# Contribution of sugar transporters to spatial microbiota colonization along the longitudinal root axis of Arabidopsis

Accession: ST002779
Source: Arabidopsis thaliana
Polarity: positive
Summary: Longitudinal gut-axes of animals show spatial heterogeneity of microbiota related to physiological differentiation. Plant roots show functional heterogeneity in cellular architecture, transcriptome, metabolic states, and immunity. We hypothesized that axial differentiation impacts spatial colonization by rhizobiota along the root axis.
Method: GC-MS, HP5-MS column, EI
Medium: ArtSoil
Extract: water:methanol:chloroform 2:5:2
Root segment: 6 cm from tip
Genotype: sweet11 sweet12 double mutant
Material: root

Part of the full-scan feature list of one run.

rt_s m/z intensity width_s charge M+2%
1023 271.2 1.0e4 2 1 9
1023 84.1 1.0e4 2 - -
1023 85.1 9.2e3 2 - -
1023 61.0 8.5e3 2 1 9
1023 109.1 8.4e3 2 - -
1023 215.1 7.7e3 2 - -
1023 89.0 7.5e3 2 - -
1023 341.3 5.4e5 2 1 7
1023 117.0 4.1e5 2 1 5
1023 132.1 2.3e5 2 - -
1023 129.0 1.7e5 2 1 -
1023 145.1 1.6e5 2 1 -
1023 356.3 7.4e4 2 1 8
1023 131.0 6.4e4 2 - -
1023 201.1 6.1e4 2 1 7
1023 69.1 3.6e4 2 - -
1023 313.2 3.5e4 2 1 -
1023 297.3 3.2e4 1 1 -
1023 116.0 2.1e4 2 - -
1023 257.2 2.0e4 2 1 7
1023 185.1 2.0e4 2 1 -
1023 95.1 1.9e4 2 - -
1023 187.1 1.9e4 2 - -
1023 98.1 1.8e4 2 - -
1023 81.1 1.6e4 2 - -
1023 143.0 1.5e4 2 - -
1023 134.0 1.5e4 2 - -
1023 111.1 1.4e4 2 - -
1023 243.1 1.2e4 2 - -
1023 71.1 1.2e4 2 - -
1023 67.1 1.2e4 2 - -
1023 171.1 1.2e4 2 1 -
1023 72.1 9.8e3 2 - -
1023 241.1 9.1e3 1 - -
1023 105.0 9.0e3 2 - -
1026 299.1 1.2e4 4 1 19
1026 227.0 1.0e4 2 1 -
1026 315.1 8.4e3 2 1 25
1027 242.1 1.2e4 2 - -
1027 156.1 9.9e3 2 - -
